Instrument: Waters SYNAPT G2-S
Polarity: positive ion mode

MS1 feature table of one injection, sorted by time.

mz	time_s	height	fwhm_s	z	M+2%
850.738	1295	4.4e2	2	-	-
867.276	1296	5.5e2	4	-	-
551.606	1296	6.8e2	12	-	-
919.275	1296	4.4e2	15	-	-
876.753	1296	5.6e2	2	-	-
171.156	1296	5.3e2	2	-	-
206.133	1296	4.9e2	17	-	-
313.027	1296	4.9e2	8	-	-
371.312	1297	5.1e2	7	-	-
947.277	1297	5.0e2	9	-	-
231.097	1297	5.1e2	4	-	-
457.175	1297	4.4e2	3	-	-
259.103	1297	3.8e2	8	-	-
1080.305	1298	3.8e2	8	-	-
147.044	1298	5.8e2	8	-	-
794.681	1298	4.6e2	5	-	-
338.083	1298	3.8e2	6	-	-
320.152	1299	7.3e2	23	-	-
317.076	1299	5.8e2	29	-	-
361.352	1299	5.3e2	4	-	-
824.725	1299	4.8e2	10	-	-
363.192	1299	4.0e2	18	-	-
250.072	1299	5.8e2	4	-	-
180.994	1299	4.5e2	5	-	-
810.714	1300	4.4e2	4	-	-
263.048	1301	7.1e2	4	-	-
297.136	1301	7.1e2	1	-	-
351.099	1301	4.2e2	27	-	-
836.723	1301	3.8e2	20	-	-
324.183	1302	6.5e2	20	-	-
473.379	1302	5.1e2	25	-	-
117.999	1302	5.0e2	6	-	-
194.973	1302	6.8e2	4	-	-
107.015	1302	5.2e2	2	-	-
131.050	1302	3.9e2	27	-	-
297.140	1302	4.4e2	4	-	-
425.133	1304	5.2e2	3	-	-
171.145	1304	4.4e2	8	-	-
921.274	1304	4.3e2	18	-	-
111.090	1304	7.0e2	17	-	-
218.078	1304	4.3e2	5	-	-
241.228	1304	4.2e2	4	-	-
448.116	1304	3.8e2	13	-	-
919.274	1304	5.5e2	5	2	-
137.005	1304	4.6e2	14	-	-
371.104	1306	4.2e2	25	-	-
298.167	1307	5.7e2	4	-	-
808.698	1307	4.8e2	16	-	-
656.219	1308	6.7e2	2	-	-
839.744	1308	4.3e2	5	-	-
281.141	1308	4.7e2	4	-	-
796.701	1308	4.5e2	3	1	-
947.773	1308	4.8e2	14	-	-
824.732	1308	4.5e2	9	-	-
293.041	1308	3.9e2	29	-	-
850.735	1308	3.8e2	8	-	-
132.014	1309	5.8e2	17	-	-
919.275	1309	4.9e2	4	-	-
834.713	1309	4.1e2	21	-	-
659.177	1310	5.0e2	11	-	-
147.157	1310	4.8e2	46	-	-
297.136	1311	6.1e2	8	-	-
231.100	1312	4.3e2	14	-	-
298.170	1312	4.0e2	9	-	-
655.213	1312	7.0e2	4	-	-
813.247	1312	5.6e2	6	-	-
822.716	1312	5.4e2	5	-	-
361.351	1312	4.5e2	20	-	-
297.139	1312	6.0e2	2	-	-
101.004	1312	4.7e2	5	-	-
238.018	1314	4.8e2	21	-	-
388.130	1314	4.0e2	7	-	-
338.161	1314	6.3e2	7	-	-
171.145	1314	3.9e2	11	-	-
361.080	1314	3.8e2	12	-	-
301.274	1314	7.6e2	25	-	-
322.167	1314	6.1e2	3	-	-
285.324	1314	5.7e2	5	-	-
848.728	1314	5.3e2	9	1	-
381.124	1314	4.5e2	6	-	-
836.725	1314	4.1e2	11	-	-
87.091	1314	3.9e2	17	-	-
947.276	1315	5.6e2	4	-	-
192.069	1315	5.0e2	9	-	-
190.198	1316	4.8e2	5	-	-
338.087	1316	4.9e2	6	-	-
233.077	1316	6.4e2	2	-	-
473.380	1316	4.3e2	4	-	-
351.099	1316	4.2e2	8	-	-
329.303	1317	4.3e2	4	-	-
655.208	1317	4.2e2	6	-	-
157.141	1317	4.4e2	23	-	-
213.073	1318	4.0e2	5	-	-
822.713	1318	6.8e2	9	-	-
427.059	1318	5.7e2	6	-	-
297.137	1318	7.4e2	15	-	-
178.057	1318	5.7e2	6	-	-
444.158	1320	5.5e2	10	-	-
62.990	1322	5.0e2	7	-	-
389.116	1322	4.1e2	2	-	-
111.090	1322	7.2e2	13	-	-
443.153	1322	5.3e2	7	-	-
190.197	1322	4.8e2	8	-	-
867.267	1322	4.6e2	4	-	-
231.100	1324	5.4e2	3	-	-
250.069	1324	4.8e2	7	-	-
814.747	1324	4.3e2	3	-	-
136.012	1324	4.8e2	7	-	-
300.136	1324	4.5e2	3	-	-
425.134	1325	5.1e2	6	-	-
947.275	1325	5.0e2	6	2	-
427.063	1325	4.4e2	5	-	-
867.277	1325	6.8e2	5	1	-
668.230	1325	5.0e2	5	-	-
920.781	1325	4.4e2	2	-	-
171.156	1326	4.8e2	23	-	-
919.778	1326	4.0e2	13	-	-
161.049	1327	7.3e2	3	-	-
473.376	1327	5.4e2	18	1	-
338.086	1328	5.6e2	9	-	-
251.066	1328	4.3e2	4	-	-
814.745	1328	3.9e2	4	-	-
169.140	1329	5.9e2	4	-	-
92.999	1329	4.7e2	15	-	-
304.289	1329	4.3e2	27	-	-
551.606	1329	7.5e2	6	-	-
655.228	1329	4.7e2	8	-	-
298.168	1329	4.5e2	9	-	-
794.683	1329	4.3e2	6	-	-
206.133	1329	5.5e2	12	-	-
136.009	1329	7.7e2	6	-	-
354.156	1329	4.5e2	3	-	-
823.716	1329	4.1e2	6	-	-
293.041	1330	4.3e2	15	-	-
285.323	1330	7.0e2	4	-	-
301.275	1330	6.6e2	30	-	-
244.113	1330	6.2e2	12	-	-
814.245	1330	5.1e2	11	-	-
237.058	1330	5.1e2	17	-	-
946.773	1332	4.6e2	8	-	-
849.727	1332	4.2e2	10	-	-
371.313	1332	4.2e2	18	-	-
796.700	1332	4.9e2	13	-	-
473.380	1332	4.5e2	10	-	-
192.070	1332	4.0e2	9	-	-
136.011	1335	5.8e2	6	-	-
850.745	1335	5.2e2	14	-	-
668.232	1335	5.6e2	5	-	-
182.186	1336	6.1e2	5	-	-
334.168	1336	4.4e2	5	-	-
867.272	1336	4.9e2	7	-	-
231.100	1336	4.2e2	20	-	-
389.114	1336	4.1e2	17	-	-
333.317	1337	4.1e2	3	-	-
250.074	1338	4.3e2	6	-	-
178.055	1338	6.7e2	4	-	-
281.144	1338	6.0e2	7	-	-
876.754	1338	5.6e2	3	1	-
98.974	1338	4.8e2	8	-	-
848.720	1338	3.8e2	6	-	-
156.959	1338	7.6e2	6	-	-
824.732	1340	6.8e2	6	-	-
219.081	1340	5.1e2	17	-	-
338.162	1340	4.0e2	22	-	-
194.972	1340	4.6e2	13	-	-
117.999	1342	4.4e2	5	-	-
364.176	1342	4.3e2	11	-	-
920.275	1342	6.3e2	4	1	-
656.222	1342	6.0e2	4	-	-
313.027	1342	5.9e2	4	-	-
350.103	1343	7.4e2	6	-	-
171.145	1343	4.2e2	11	-	-
263.053	1343	6.7e2	7	-	-
850.735	1343	4.2e2	10	1	-
285.326	1343	4.6e2	11	-	-
834.709	1343	3.9e2	8	-	-
1079.316	1343	3.8e2	2	-	-
796.703	1344	5.0e2	6	-	-
427.059	1344	4.6e2	14	-	-
217.044	1344	4.7e2	8	-	-
824.731	1344	4.2e2	2	-	-
867.280	1344	6.6e2	4	-	-
974.767	1344	4.2e2	3	-	-
132.016	1345	4.7e2	10	-	-
361.352	1345	4.2e2	11	-	-
329.304	1346	5.2e2	6	-	-
161.058	1346	4.5e2	1	-	-
659.173	1346	4.8e2	10	-	-
411.095	1346	7.5e2	5	-	-
656.212	1346	6.3e2	3	-	-
820.698	1346	3.9e2	10	-	-
921.270	1348	4.5e2	4	-	-
946.780	1348	4.1e2	10	1	64
668.236	1350	4.9e2	5	-	-
156.958	1352	5.5e2	2	-	-
655.224	1352	7.7e2	4	-	-
974.276	1352	4.0e2	3	-	-
456.173	1352	7.9e2	10	-	-
338.085	1352	4.4e2	4	-	-
866.272	1353	7.2e2	2	-	-
813.247	1354	5.0e2	3	-	-
656.218	1354	5.9e2	14	-	-
353.096	1354	5.1e2	2	-	-
136.010	1354	4.7e2	6	-	-
263.099	1354	4.5e2	4	-	-
244.112	1354	5.5e2	4	-	-
353.092	1356	5.8e2	2	-	-
300.137	1357	5.9e2	11	1	-
178.057	1357	5.5e2	2	-	-
275.041	1360	4.8e2	6	1	-
659.173	1362	6.5e2	13	-	-
147.044	1362	5.1e2	12	-	-
334.166	1362	4.1e2	11	-	-
206.133	1364	4.3e2	8	-	-
250.072	1366	6.6e2	9	-	-
876.757	1366	5.3e2	14	1	-
866.289	1366	5.0e2	9	-	-
132.016	1367	4.7e2	7	-	-
850.734	1367	3.8e2	8	-	-
947.785	1367	4.4e2	1	2	-
361.354	1367	4.0e2	10	-	-
317.075	1367	5.5e2	5	-	-
919.278	1367	4.7e2	4	-	-
381.124	1367	4.6e2	9	-	-
212.181	1367	4.3e2	4	-	-
839.743	1367	3.9e2	5	-	-
823.716	1368	4.8e2	4	-	-
213.073	1368	3.9e2	2	-	-
279.127	1368	7.9e2	18	-	-
946.783	1368	4.1e2	4	-	-
301.274	1368	7.4e2	4	-	-
473.379	1368	6.4e2	4	-	-
161.058	1368	4.3e2	4	-	-
659.181	1368	3.8e2	2	-	-
551.611	1369	5.7e2	1	-	-
171.156	1369	5.2e2	3	-	-
137.006	1369	4.4e2	4	-	-
796.703	1369	4.6e2	3	-	-
814.247	1369	4.3e2	15	-	-
313.027	1369	5.0e2	7	-	-
233.076	1369	4.7e2	10	-	-
217.044	1370	5.8e2	10	-	-
947.276	1370	5.5e2	5	-	-
338.088	1370	5.2e2	7	-	-
822.725	1370	3.8e2	5	1	-
79.054	1370	5.1e2	8	-	-
551.606	1371	7.0e2	11	-	-
132.014	1371	4.2e2	3	-	-
178.055	1371	5.6e2	23	-	-
237.047	1371	4.3e2	2	-	-
182.185	1371	5.6e2	8	-	-
381.126	1371	4.1e2	4	-	-
946.772	1372	6.2e2	4	1	-
293.040	1372	5.0e2	34	-	-
850.737	1372	4.7e2	9	-	-
280.131	1372	3.9e2	5	-	-
322.167	1372	4.7e2	10	-	-
814.255	1374	3.8e2	6	-	-
946.788	1374	3.8e2	8	-	-
813.749	1378	4.1e2	8	-	-
824.730	1378	3.9e2	8	-	-
313.027	1378	5.5e2	4	-	-
206.133	1378	4.7e2	7	-	-
347.167	1379	4.7e2	8	-	-
902.765	1379	3.8e2	8	-	-
133.061	1379	5.7e2	13	-	-
822.714	1380	6.4e2	7	-	-
338.084	1380	5.5e2	3	-	-
281.142	1380	5.2e2	2	-	-
212.182	1380	4.1e2	11	-	-
371.312	1380	5.4e2	3	-	-
238.017	1380	4.4e2	10	-	-
343.283	1380	7.8e2	3	-	-
279.128	1380	7.1e2	23	-	-
244.115	1380	4.7e2	6	-	-
874.746	1380	4.6e2	3	1	-
1079.314	1381	6.2e2	2	-	-
81.070	1381	7.8e2	21	-	-
656.224	1381	6.0e2	5	-	-
259.101	1381	4.0e2	7	-	-
182.187	1381	3.9e2	4	-	-
463.087	1381	3.9e2	10	-	-
946.775	1382	5.5e2	11	-	-
351.099	1383	4.4e2	4	-	-
124.085	1384	6.9e2	28	-	-
814.749	1384	4.4e2	6	-	-
947.277	1385	4.5e2	11	1	-
353.094	1385	7.5e2	11	-	-
808.699	1385	4.4e2	2	-	-
295.122	1385	7.9e2	15	-	-
836.727	1385	4.7e2	10	-	-
87.091	1385	4.2e2	6	-	-
813.748	1385	4.2e2	13	-	-
297.137	1385	7.4e2	10	-	-
300.135	1385	4.8e2	16	-	-
334.167	1385	4.3e2	8	-	-
444.158	1386	5.6e2	4	-	-
147.157	1386	4.2e2	16	-	-
945.773	1386	3.9e2	7	-	-
919.276	1386	4.8e2	17	2	-
263.056	1386	4.0e2	4	-	-
972.278	1386	3.9e2	6	-	-
551.608	1388	7.0e2	9	-	-
301.272	1388	5.6e2	7	-	-
921.279	1388	5.2e2	5	-	-
217.045	1388	3.9e2	8	-	-
182.186	1390	5.0e2	7	-	-
655.213	1391	5.4e2	6	-	-
190.197	1391	3.9e2	11	-	-
902.766	1391	3.9e2	7	-	-
231.099	1391	4.8e2	3	-	-
324.182	1392	6.7e2	1	-	-
444.156	1392	5.6e2	2	-	-
443.152	1392	5.2e2	6	-	-
794.684	1392	4.3e2	1	-	-
136.011	1392	7.9e2	10	-	-
263.048	1392	7.0e2	5	-	-
876.756	1392	5.1e2	8	-	-
921.270	1392	4.1e2	9	-	-
142.036	1392	3.8e2	10	-	-
171.156	1392	5.6e2	9	-	-
347.170	1392	4.1e2	13	-	-
814.751	1393	4.1e2	7	-	-
947.780	1395	5.5e2	4	-	-
920.274	1395	4.9e2	13	-	-
363.192	1395	4.0e2	4	-	-
169.141	1395	6.8e2	35	-	-
206.133	1395	5.6e2	13	-	-
178.054	1395	5.1e2	4	-	-
822.721	1395	4.8e2	8	-	-
850.749	1395	4.0e2	6	-	-
665.544	1395	3.8e2	5	-	-
171.145	1395	5.3e2	8	-	-
151.112	1395	3.9e2	5	-	-
822.709	1396	6.2e2	4	-	-
192.070	1398	3.8e2	14	-	-
659.175	1398	4.7e2	7	-	-
137.005	1398	4.5e2	4	-	-
285.325	1399	5.6e2	5	-	-
93.000	1399	4.7e2	7	-	-
813.746	1399	4.3e2	4	-	-
668.238	1399	3.9e2	15	-	-
213.091	1400	4.1e2	5	-	-
161.050	1401	5.2e2	2	-	-
820.708	1401	4.4e2	2	1	-
947.773	1401	3.9e2	16	-	-
268.256	1401	5.4e2	5	-	-
974.270	1401	5.2e2	3	1	-
850.740	1401	4.9e2	6	-	-
946.783	1402	5.9e2	6	-	-
367.109	1402	3.9e2	17	-	-
176.069	1402	8.0e2	18	-	-
178.055	1402	6.3e2	29	-	-
304.290	1402	4.0e2	7	-	-
425.133	1402	4.7e2	8	-	-
1079.309	1402	4.3e2	9	-	-
972.277	1402	4.3e2	13	-	-
300.138	1402	4.1e2	7	-	-
364.176	1402	6.4e2	5	-	-
444.160	1402	5.5e2	9	-	-
814.744	1402	4.8e2	6	-	-
427.061	1402	4.6e2	24	-	-
132.100	1403	6.9e2	7	-	-
867.282	1403	6.8e2	7	-	-
824.721	1403	5.5e2	5	-	-
551.607	1404	7.7e2	15	-	-
840.745	1404	4.9e2	9	-	-
79.054	1404	4.4e2	13	-	-
974.278	1404	4.2e2	11	-	-
281.142	1406	3.9e2	22	-	-
659.172	1406	7.4e2	9	-	-
920.778	1406	5.4e2	6	-	-
338.089	1406	3.9e2	8	-	-
444.155	1408	5.0e2	10	-	-
233.077	1408	4.4e2	18	-	-
279.126	1409	6.4e2	5	-	-
231.099	1409	5.3e2	10	-	-
241.228	1409	4.2e2	9	-	-
822.709	1410	4.8e2	9	-	-
213.073	1410	4.7e2	11	-	-
117.998	1410	4.4e2	4	-	-
324.180	1410	5.4e2	2	-	-
231.104	1410	4.4e2	5	-	-
813.246	1410	4.3e2	2	-	-
350.102	1410	7.1e2	26	-	-
190.199	1410	4.7e2	1	-	-
848.741	1411	5.3e2	1	-	-
293.010	1411	3.9e2	17	-	-
874.742	1411	3.9e2	14	1	-
973.779	1411	4.1e2	2	-	-
237.058	1412	5.9e2	3	-	-
219.080	1412	4.0e2	24	-	-
823.725	1412	6.9e2	1	-	-
217.044	1412	6.3e2	7	-	-
219.008	1412	6.5e2	9	-	-
473.379	1412	5.5e2	13	-	-
808.694	1412	5.0e2	9	-	-
876.762	1412	4.0e2	9	-	-
338.090	1412	3.8e2	2	-	-
329.304	1413	5.0e2	1	-	-
